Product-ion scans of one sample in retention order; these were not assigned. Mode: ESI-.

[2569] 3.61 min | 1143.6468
94.9221:19 318.8807:38 1141.0402:19 1143.6379:999

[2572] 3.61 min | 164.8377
42.9981:333 77.0416:333 93.0329:333 99.9314:666 121.0319:333 136.8969:999 149.0087:333

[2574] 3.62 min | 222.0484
41.9987:22 58.0301:82 63.9620:694 72.0107:17 77.9780:21 78.9851:999 93.0017:137 107.0504:45 119.0506:60 163.0429:96 180.0672:81

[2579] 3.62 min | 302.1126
42.0042:250 73.0361:250 74.0229:250 87.0536:250 92.9245:250 94.9290:500 115.0480:749 116.0388:250 125.0310:749 128.8877:250 135.0372:749 138.0517:250 143.0457:999 203.0779:500 220.0107:500 245.8530:500 267.0659:500 284.0303:500

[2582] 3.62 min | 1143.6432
92.9245:22 116.0676:22 126.0197:66 127.0534:22 155.0410:22 181.0944:22 189.0692:66 212.0638:22 227.1095:44 244.1287:44 257.0916:66 260.0787:88 319.1017:88 320.1116:44 564.2501:724 565.2452:44 565.2653:66 1143.6482:999

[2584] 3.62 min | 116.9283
43.0193:55 99.9272:999 116.9305:165

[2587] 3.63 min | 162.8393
41.9960:333 42.9981:333 93.0302:333 108.0442:333 118.9249:333 119.0337:333 119.0460:333 120.0369:333 162.8367:999

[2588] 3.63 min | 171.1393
78.9564:999

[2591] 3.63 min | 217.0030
59.0158:999 72.9917:27 74.0242:27 80.9199:27 112.9925:27 119.0444:54 119.0598:27 131.0326:27 134.0316:27 135.0437:80 155.0568:27 156.9839:107 163.0411:107 173.0085:54 181.0509:27 199.8470:27

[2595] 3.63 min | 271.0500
42.0005:430 73.0409:143 87.0497:143 92.9258:286 94.9276:931 96.9231:286 96.9674:143 101.0314:143 115.0480:430 125.0326:286 130.0821:286 143.0457:999 143.1163:920 145.0492:143

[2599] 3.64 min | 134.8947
92.0260:17 97.9301:17 99.9258:999 134.8936:262

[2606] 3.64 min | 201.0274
41.9969:165 59.0126:999 66.0339:165 74.0230:329 95.0592:165 97.0394:165 123.0592:658 163.8298:165 164.8241:165 165.8322:165

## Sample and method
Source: Homo sapiens
Instrument: ABI Sciex 6600 TripleTOF
Preparation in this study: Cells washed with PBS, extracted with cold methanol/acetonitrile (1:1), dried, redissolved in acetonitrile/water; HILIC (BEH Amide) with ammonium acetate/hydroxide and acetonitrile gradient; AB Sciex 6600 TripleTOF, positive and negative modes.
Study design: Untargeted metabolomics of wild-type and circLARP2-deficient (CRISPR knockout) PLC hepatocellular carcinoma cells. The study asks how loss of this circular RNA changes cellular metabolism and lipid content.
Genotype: wild type
Material: Cultured cells
Strain: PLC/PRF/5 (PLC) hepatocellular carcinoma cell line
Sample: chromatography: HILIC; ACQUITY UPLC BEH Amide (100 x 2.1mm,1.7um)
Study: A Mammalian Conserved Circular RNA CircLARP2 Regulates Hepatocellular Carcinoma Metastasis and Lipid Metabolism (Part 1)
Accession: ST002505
